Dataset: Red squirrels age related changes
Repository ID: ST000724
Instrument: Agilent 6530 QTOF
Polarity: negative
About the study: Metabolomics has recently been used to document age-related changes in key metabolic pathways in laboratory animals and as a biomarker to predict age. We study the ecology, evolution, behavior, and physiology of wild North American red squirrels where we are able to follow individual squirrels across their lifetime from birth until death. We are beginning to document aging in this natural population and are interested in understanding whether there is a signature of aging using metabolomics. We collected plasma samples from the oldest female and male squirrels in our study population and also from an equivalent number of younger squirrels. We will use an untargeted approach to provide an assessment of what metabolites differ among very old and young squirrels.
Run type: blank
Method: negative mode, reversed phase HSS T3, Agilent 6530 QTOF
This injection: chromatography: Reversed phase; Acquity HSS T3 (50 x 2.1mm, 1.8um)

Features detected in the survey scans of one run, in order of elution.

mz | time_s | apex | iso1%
737.032 | 61 | 3.1e3 | 33
202.961 | 61 | 2.9e3 | -
533.973 | 61 | 2.5e3 | -
562.983 | 61 | 2.5e3 | 24
540.995 | 61 | 2.1e3 | -
476.948 | 61 | 1.8e3 | -
839.119 | 61 | 1.5e3 | 41
168.099 | 61 | 1.3e3 | -
286.930 | 61 | 9.1e3 | -
547.009 | 61 | 9.0e3 | 23
454.967 | 61 | 2.6e3 | -
715.048 | 61 | 2.5e3 | 37
813.025 | 61 | 1.8e3 | 35
96.930 | 62 | 7.8e3 | -
571.009 | 62 | 6.1e3 | 27
623.000 | 62 | 4.2e3 | 24
564.996 | 62 | 1.9e3 | 30
416.950 | 62 | 1.5e3 | -
739.046 | 62 | 1.4e3 | -
396.964 | 62 | 4.7e3 | 18
592.995 | 62 | 1.3e3 | -
695.078 | 63 | 2.3e3 | -
402.974 | 63 | 4.8e3 | 14
426.974 | 63 | 3.7e3 | -
226.935 | 63 | 3.1e3 | -
500.946 | 63 | 1.7e3 | -
557.976 | 63 | 1.4e3 | -
248.978 | 65 | 5.1e3 | -
259.003 | 65 | 2.4e3 | -
270.962 | 65 | 2.4e3 | -
202.041 | 65 | 1.9e3 | -
187.002 | 65 | 1.8e3 | -
129.025 | 65 | 6.6e3 | -
208.975 | 65 | 5.9e3 | -
247.041 | 65 | 5.0e3 | -
225.061 | 65 | 3.6e3 | -
605.156 | 65 | 2.9e3 | -
433.014 | 65 | 2.0e3 | -
269.026 | 65 | 1.6e3 | -
197.066 | 65 | 1.4e3 | -
456.007 | 65 | 1.3e3 | -
315.050 | 66 | 3.5e3 | -
351.021 | 66 | 1.4e3 | -
627.140 | 66 | 1.3e3 | -
389.051 | 66 | 5.5e3 | -
411.035 | 66 | 4.6e3 | -
171.010 | 66 | 2.4e3 | -
329.038 | 67 | 2.9e3 | -
307.030 | 67 | 2.4e3 | -
69.035 | 67 | 1.4e3 | -
229.033 | 67 | 7.4e3 | -
257.028 | 67 | 5.6e3 | -
236.970 | 67 | 4.6e3 | -
185.007 | 67 | 3.0e3 | -
331.029 | 67 | 2.2e3 | -
174.978 | 68 | 7.7e3 | -
73.030 | 68 | 6.7e3 | -
113.022 | 68 | 4.6e3 | -
176.976 | 68 | 2.7e3 | -
433.017 | 68 | 2.2e3 | -
196.961 | 68 | 1.5e3 | -
268.044 | 68 | 3.4e3 | -
215.031 | 68 | 2.5e3 | -
314.068 | 68 | 2.3e3 | -
188.000 | 69 | 4.3e3 | -
293.086 | 69 | 2.6e3 | -
197.807 | 70 | 1.7e3 | -
112.937 | 70 | 1.7e3 | -
342.021 | 71 | 1.8e3 | -
240.049 | 72 | 8.7e3 | 11
290.874 | 73 | 2.3e3 | -
308.095 | 73 | 2.1e3 | 31
85.030 | 73 | 1.5e3 | -
164.012 | 73 | 7.1e3 | -
288.878 | 73 | 2.8e3 | -
337.019 | 73 | 2.5e3 | -
226.012 | 73 | 2.1e3 | -
430.084 | 73 | 1.9e3 | 21
195.810 | 73 | 1.4e3 | -
196.023 | 74 | 9.1e3 | 13
247.986 | 74 | 7.7e3 | -
280.064 | 74 | 6.8e3 | -
166.011 | 74 | 2.2e3 | -
218.066 | 74 | 2.2e3 | -
399.008 | 74 | 1.7e3 | -
295.035 | 74 | 1.5e3 | -
495.020 | 74 | 1.4e3 | 47
197.065 | 74 | 1.4e3 | -
331.090 | 74 | 1.9e3 | -
298.007 | 74 | 1.4e3 | -
133.050 | 75 | 3.1e3 | -
115.004 | 76 | 2.0e3 | -
160.061 | 77 | 5.7e3 | -
155.014 | 77 | 2.6e3 | -
164.947 | 77 | 2.0e3 | -
88.040 | 77 | 1.5e3 | -
433.022 | 77 | 1.3e3 | -
187.003 | 78 | 1.9e3 | -
404.125 | 78 | 1.4e3 | -
229.032 | 80 | 3.9e3 | -
342.052 | 80 | 3.1e3 | -
383.122 | 80 | 8.0e3 | 22
238.025 | 80 | 6.8e3 | 12
73.030 | 80 | 6.0e3 | -
236.969 | 80 | 3.2e3 | -
300.017 | 80 | 2.7e3 | -
197.065 | 80 | 2.4e3 | -
188.054 | 80 | 2.2e3 | -
176.974 | 80 | 1.9e3 | -
441.081 | 80 | 1.6e3 | -
316.042 | 80 | 1.4e3 | -
174.978 | 81 | 6.1e3 | -
257.029 | 81 | 4.7e3 | -
216.042 | 81 | 4.5e3 | -
320.074 | 81 | 4.0e3 | -
185.007 | 81 | 3.6e3 | -
222.991 | 81 | 3.1e3 | -
199.071 | 81 | 2.1e3 | -
218.042 | 81 | 1.6e3 | -
99.009 | 81 | 1.4e3 | -
219.080 | 81 | 3.3e3 | -
463.150 | 81 | 3.0e3 | 25
176.977 | 81 | 2.4e3 | -
196.959 | 81 | 1.4e3 | -
361.092 | 82 | 7.4e3 | -
362.089 | 82 | 1.5e3 | -
341.034 | 83 | 2.5e3 | -
333.094 | 83 | 5.3e3 | 15
282.038 | 83 | 3.7e3 | -
201.040 | 83 | 2.3e3 | -
347.110 | 84 | 3.4e3 | -
215.051 | 84 | 5.3e3 | -
205.033 | 85 | 1.5e3 | -
320.064 | 85 | 1.3e3 | -
161.044 | 86 | 8.6e3 | 10
113.021 | 86 | 4.1e3 | -
208.973 | 88 | 1.8e3 | -
247.039 | 89 | 4.3e3 | -
188.040 | 91 | 6.3e3 | -
232.028 | 91 | 5.8e3 | -
133.050 | 91 | 3.1e3 | 12
154.920 | 91 | 1.7e3 | -
293.077 | 91 | 1.4e3 | -
258.045 | 91 | 2.3e3 | -
231.134 | 92 | 6.9e3 | 12
338.181 | 92 | 3.0e3 | -
292.926 | 92 | 2.0e3 | -
244.069 | 92 | 1.9e3 | -
259.129 | 92 | 1.7e3 | -
88.040 | 92 | 1.7e3 | -
508.052 | 92 | 1.4e3 | 51
205.046 | 92 | 1.4e3 | -
256.115 | 92 | 5.5e3 | -
229.070 | 92 | 5.1e3 | 16
389.185 | 92 | 3.0e3 | 23
177.034 | 92 | 2.2e3 | -
257.076 | 92 | 2.2e3 | -
290.931 | 92 | 2.0e3 | -
257.111 | 92 | 1.7e3 | -
324.100 | 92 | 1.5e3 | -
253.092 | 93 | 8.0e3 | 13
245.062 | 93 | 6.6e3 | -
292.929 | 93 | 2.0e3 | -
73.030 | 93 | 1.7e3 | -
342.001 | 93 | 1.6e3 | -
199.032 | 93 | 1.6e3 | -
169.062 | 93 | 1.5e3 | -
241.023 | 93 | 1.9e3 | -
239.025 | 94 | 5.3e3 | -
258.144 | 94 | 1.8e3 | -
174.077 | 94 | 1.9e3 | -
219.001 | 94 | 1.7e3 | -
250.030 | 94 | 1.5e3 | -
242.100 | 95 | 2.3e3 | -
283.162 | 95 | 4.1e3 | -
266.061 | 95 | 2.2e3 | -
351.148 | 95 | 1.7e3 | -
190.043 | 95 | 1.5e3 | -
377.151 | 95 | 1.4e3 | -
217.030 | 96 | 4.7e3 | -
462.240 | 96 | 3.1e3 | 26
361.106 | 96 | 1.4e3 | 34
226.074 | 96 | 2.5e3 | -
351.076 | 96 | 1.7e3 | -
255.960 | 97 | 3.7e3 | -
547.328 | 97 | 2.9e3 | 38
303.051 | 97 | 2.7e3 | -
147.064 | 97 | 2.9e3 | -
222.044 | 97 | 2.1e3 | -
335.048 | 97 | 1.9e3 | -
145.055 | 97 | 1.4e3 | -
205.036 | 98 | 5.0e3 | -
199.072 | 98 | 3.3e3 | -
257.957 | 98 | 2.7e3 | -
304.094 | 98 | 1.9e3 | -
265.989 | 98 | 1.7e3 | -
163.987 | 98 | 1.8e3 | -
201.039 | 98 | 1.3e3 | -
231.044 | 99 | 1.3e3 | -
162.994 | 100 | 4.1e3 | -
128.052 | 103 | 3.2e3 | -
257.819 | 104 | 2.5e3 | -
197.053 | 104 | 4.2e3 | -
195.811 | 104 | 1.4e3 | -
154.999 | 106 | 2.1e3 | -
142.051 | 106 | 1.5e3 | -
111.009 | 106 | 1.5e3 | -
227.905 | 107 | 1.7e3 | -
218.995 | 108 | 1.5e3 | -
222.990 | 109 | 3.3e3 | -
219.076 | 109 | 1.8e3 | -
218.998 | 109 | 1.5e3 | -
160.998 | 109 | 8.3e3 | -
207.081 | 109 | 1.5e3 | -
232.999 | 109 | 1.4e3 | -
239.014 | 109 | 1.3e3 | -
297.055 | 109 | 1.3e3 | -
286.073 | 110 | 2.5e3 | -
85.030 | 110 | 1.9e3 | -
129.020 | 111 | 4.2e3 | -
287.915 | 111 | 1.6e3 | -
144.067 | 112 | 2.1e3 | -
335.053 | 112 | 1.6e3 | -
267.074 | 112 | 8.4e3 | 15
303.050 | 112 | 2.5e3 | 17
208.975 | 112 | 1.9e3 | -
187.027 | 114 | 3.9e3 | -
183.048 | 114 | 1.9e3 | -
320.886 | 114 | 1.4e3 | -
219.999 | 114 | 1.3e3 | -
228.031 | 115 | 6.8e3 | -
272.058 | 115 | 1.6e3 | -
218.003 | 115 | 3.9e3 | -
196.020 | 115 | 2.8e3 | -
285.916 | 115 | 2.6e3 | -
287.913 | 115 | 2.1e3 | -
296.019 | 115 | 1.3e3 | -
322.883 | 115 | 1.3e3 | -
179.054 | 119 | 1.4e3 | -
164.943 | 120 | 2.0e3 | -
247.038 | 120 | 1.7e3 | -
215.036 | 121 | 1.3e3 | -
218.989 | 122 | 2.8e3 | -
292.086 | 122 | 1.8e3 | -
257.818 | 122 | 1.9e3 | -
463.232 | 124 | 4.8e3 | 26
204.981 | 125 | 6.8e3 | -
293.060 | 125 | 1.4e3 | -
201.124 | 126 | 1.3e3 | -
274.002 | 127 | 1.5e3 | -
131.035 | 127 | 4.0e3 | -
164.941 | 128 | 1.5e3 | -
145.051 | 128 | 2.9e3 | -
456.258 | 129 | 2.2e3 | 28
178.977 | 130 | 1.6e3 | -
177.024 | 131 | 2.5e3 | -
218.990 | 133 | 4.2e3 | -
190.928 | 133 | 1.4e3 | -
246.008 | 134 | 4.2e3 | -
207.076 | 134 | 5.8e3 | 15
190.051 | 134 | 2.4e3 | -
141.016 | 134 | 2.0e3 | -
275.064 | 134 | 1.7e3 | -
181.036 | 135 | 8.1e3 | 12
293.059 | 135 | 2.3e3 | -
303.082 | 136 | 1.7e3 | -
292.089 | 136 | 1.3e3 | -
164.836 | 137 | 3.3e3 | -
384.046 | 137 | 1.7e3 | 21
394.075 | 137 | 1.6e3 | -
227.997 | 137 | 1.5e3 | -
183.027 | 138 | 4.7e3 | -
257.819 | 138 | 2.6e3 | -
117.054 | 138 | 1.9e3 | -
191.021 | 138 | 1.7e3 | -
255.822 | 140 | 2.8e3 | -
172.999 | 140 | 2.6e3 | -
365.135 | 140 | 2.2e3 | -
344.999 | 141 | 1.8e3 | -
197.066 | 141 | 1.8e3 | -
283.068 | 142 | 2.0e3 | -
516.718 | 142 | 1.8e3 | 62
180.972 | 146 | 1.4e3 | -
275.055 | 149 | 3.4e3 | -
161.045 | 149 | 2.3e3 | -
215.033 | 149 | 2.2e3 | -
218.998 | 150 | 1.6e3 | -
293.055 | 150 | 4.0e3 | -
289.945 | 150 | 3.8e3 | 22
284.016 | 150 | 1.6e3 | -
287.091 | 150 | 1.3e3 | -
445.120 | 151 | 2.8e3 | -
310.002 | 151 | 1.5e3 | -
425.215 | 151 | 1.5e3 | -
429.073 | 151 | 1.4e3 | -
309.109 | 152 | 2.6e3 | -
294.031 | 152 | 2.7e3 | -
300.046 | 152 | 2.6e3 | 28
267.096 | 152 | 1.4e3 | -
245.114 | 153 | 8.7e3 | 13
233.059 | 153 | 3.9e3 | -
276.085 | 153 | 2.2e3 | -
222.030 | 153 | 8.7e3 | 12
419.118 | 153 | 3.4e3 | -
200.048 | 153 | 2.4e3 | -
109.029 | 153 | 2.1e3 | -
284.012 | 153 | 1.9e3 | -
290.014 | 153 | 1.7e3 | -
429.077 | 153 | 1.5e3 | -
413.103 | 154 | 2.9e3 | 29
329.150 | 154 | 1.8e3 | -
326.912 | 154 | 1.4e3 | -
409.091 | 154 | 1.3e3 | 40
683.267 | 154 | 7.1e3 | 35
564.193 | 154 | 5.6e3 | 31
260.060 | 154 | 4.4e3 | -
233.012 | 154 | 2.9e3 | -
87.046 | 154 | 1.7e3 | -
712.220 | 154 | 1.7e3 | 55
131.035 | 155 | 4.2e3 | -
204.981 | 155 | 2.7e3 | -
538.194 | 155 | 1.7e3 | 46
419.047 | 155 | 1.7e3 | -
59.015 | 155 | 1.5e3 | -
237.066 | 155 | 2.1e3 | -
218.996 | 155 | 1.4e3 | -
185.042 | 156 | 1.4e3 | -
217.119 | 156 | 1.3e3 | -
355.036 | 157 | 3.1e3 | 14
141.015 | 158 | 1.4e3 | -
129.020 | 158 | 2.0e3 | -
317.125 | 159 | 1.8e3 | -
217.065 | 160 | 2.5e3 | -
206.993 | 160 | 1.4e3 | -
343.067 | 161 | 2.5e3 | -
698.323 | 162 | 4.2e3 | 39
102.956 | 162 | 1.3e3 | -
190.928 | 164 | 2.1e3 | -
216.980 | 164 | 1.5e3 | -
180.973 | 167 | 1.5e3 | -
174.956 | 167 | 4.9e3 | -
464.215 | 168 | 4.9e3 | 26
168.030 | 170 | 3.3e3 | 13
309.108 | 172 | 2.9e3 | 24
131.035 | 173 | 2.2e3 | -
146.981 | 174 | 1.7e3 | -
164.933 | 175 | 1.3e3 | -
227.997 | 177 | 1.9e3 | -
356.098 | 177 | 1.7e3 | 23
598.320 | 177 | 1.3e3 | -
164.934 | 183 | 1.3e3 | -
87.045 | 185 | 1.5e3 | -
185.043 | 186 | 2.2e3 | -
194.046 | 186 | 3.5e3 | -
343.067 | 186 | 1.6e3 | -
240.978 | 187 | 4.5e3 | -
230.952 | 187 | 2.6e3 | -
368.972 | 188 | 3.6e3 | 14
260.023 | 189 | 2.9e3 | -
225.085 | 189 | 1.3e3 | -
181.991 | 194 | 4.3e3 | -
356.099 | 198 | 3.5e3 | 19
211.083 | 199 | 1.9e3 | -
195.052 | 199 | 1.7e3 | -
164.932 | 200 | 1.3e3 | -
174.956 | 202 | 4.3e3 | -
271.957 | 205 | 1.3e3 | -
162.839 | 206 | 8.3e3 | 6
269.961 | 206 | 3.6e3 | -
446.994 | 206 | 3.2e3 | 23
257.819 | 206 | 3.1e3 | -
180.972 | 206 | 1.4e3 | -
279.990 | 206 | 8.5e3 | 15
255.822 | 206 | 3.4e3 | -
176.038 | 206 | 1.8e3 | -
205.839 | 206 | 1.6e3 | -
207.836 | 207 | 1.8e3 | -
178.977 | 209 | 1.9e3 | -
218.996 | 210 | 6.5e3 | 11
194.045 | 210 | 4.8e3 | 8
868.371 | 210 | 1.9e3 | 38
627.254 | 211 | 6.2e3 | 37
124.040 | 211 | 2.3e3 | -
649.237 | 211 | 1.6e3 | 33
708.381 | 212 | 1.8e3 | 38
278.114 | 212 | 1.7e3 | -
241.920 | 212 | 1.8e3 | -
242.934 | 213 | 1.7e3 | -
71.051 | 213 | 2.2e3 | -
177.011 | 214 | 1.4e3 | -
352.046 | 215 | 1.6e3 | -
185.043 | 215 | 6.3e3 | -
175.013 | 215 | 3.9e3 | -
257.101 | 215 | 2.8e3 | -
343.067 | 216 | 1.3e3 | -
343.127 | 217 | 4.6e3 | -
253.119 | 217 | 3.7e3 | -
438.074 | 217 | 2.2e3 | -
265.132 | 218 | 3.6e3 | -
345.119 | 218 | 2.0e3 | -
